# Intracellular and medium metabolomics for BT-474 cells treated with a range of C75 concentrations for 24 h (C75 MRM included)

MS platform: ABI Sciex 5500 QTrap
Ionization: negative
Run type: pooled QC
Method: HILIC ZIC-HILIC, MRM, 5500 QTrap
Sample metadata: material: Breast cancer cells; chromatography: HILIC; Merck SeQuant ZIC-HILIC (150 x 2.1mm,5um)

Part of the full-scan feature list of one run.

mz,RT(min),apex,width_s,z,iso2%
255.230,1.40,1.6e5,14,-,-
253.217,1.40,1.7e4,12,-,-
93.035,1.42,2.3e5,11,-,-
195.045,1.46,7.6e4,10,-,-
227.202,1.49,4.8e4,13,-,-
269.249,1.63,2.4e4,5,-,-
93.035,1.65,7.3e6,5,-,-
195.045,1.65,5.1e6,5,-,-
88.052,1.65,5.2e4,5,-,-
78.960,1.69,1.2e2,16,-,-
78.960,2.14,8.3e1,18,-,-
87.009,2.47,1.1e3,6,-,-
78.960,2.49,2.1e2,4,-,-
78.960,2.62,8.3e1,12,-,-
78.960,2.67,8.3e1,12,-,-
88.052,2.86,7.7e6,3,-,-
59.014,2.86,2.3e6,5,-,-
73.030,2.87,9.7e5,3,-,-
87.009,2.89,1.9e3,5,-,-
87.009,3.01,8.7e2,4,-,-
78.960,3.11,8.3e1,3,-,-
78.960,3.53,8.3e1,9,-,-
147.045,3.77,5.0e6,19,-,-
78.960,3.82,3.5e2,3,-,-
78.960,3.83,2.9e2,6,-,-
87.009,4.00,2.6e2,7,-,-
78.960,4.17,8.3e1,7,-,-
44.998,4.27,1.3e6,120,-,-
78.960,4.27,1.8e2,4,-,-
78.960,4.37,3.5e2,3,-,-
78.960,4.55,4.1e2,2,-,-
78.960,4.80,4.3e2,6,-,-
78.960,4.95,3.6e2,4,-,-
78.960,4.96,4.1e2,4,-,-
87.009,5.08,1.4e3,7,-,-
408.011,5.16,1.2e2,5,-,-
78.960,5.18,2.9e2,14,-,-
78.960,5.30,4.0e2,4,-,-
78.960,5.35,3.8e2,3,-,-
78.960,5.40,3.8e2,4,-,-
408.011,5.47,9.6e1,8,-,-
79.957,5.51,1.2e4,4,-,-
78.960,5.56,4.8e2,3,-,-
78.960,5.58,4.8e2,6,-,-
79.957,5.73,1.1e4,6,-,-
79.957,5.92,3.4e3,4,-,-
128.035,6.03,2.2e3,5,-,-
87.009,6.07,4.7e3,36,-,-
88.040,6.11,7.4e4,10,-,-
120.012,6.18,1.2e5,13,-,-
88.040,6.20,6.8e4,3,-,-
408.011,6.24,1.3e2,9,-,-
88.040,6.35,5.0e5,2,-,-
128.035,6.38,2.6e6,8,-,-
102.056,6.39,8.3e6,8,-,-
79.957,6.45,2.9e4,8,-,-
78.960,6.52,5.0e2,5,-,-
88.040,6.59,5.4e6,9,-,-
115.004,6.59,1.3e6,7,-,-
88.040,6.60,4.5e6,9,-,-
71.014,6.66,1.6e5,4,-,-
79.957,6.82,2.6e3,4,-,-
73.033,6.85,4.4e4,12,-,-
99.009,6.87,8.1e3,12,-,-
115.004,7.03,3.2e4,4,-,-
79.957,7.06,1.6e3,5,-,-
115.004,7.13,3.5e4,7,-,-
78.960,7.16,2.0e2,8,-,-
74.007,7.18,1.3e6,11,-,-
115.004,7.18,3.9e4,3,-,-
120.012,7.19,4.1e6,11,-,-
115.004,7.21,3.5e4,4,-,-
115.004,7.25,3.0e4,9,-,-
79.957,7.48,3.8e3,6,-,-
408.011,7.53,6.1e1,7,-,-
115.004,7.64,4.4e4,36,-,-
408.011,8.25,1.2e2,9,-,-
111.009,8.41,2.6e4,3,-,-
173.009,8.41,2.8e3,4,-,-
408.011,8.54,7.7e1,9,-,-
111.009,8.62,3.5e4,4,-,-
173.009,8.62,3.9e3,4,-,-
111.009,12.44,2.4e4,257,-,-
131.083,13.03,1.0e7,23,-,-
156.078,13.03,9.6e5,19,-,-
173.009,13.09,3.4e3,256,-,-
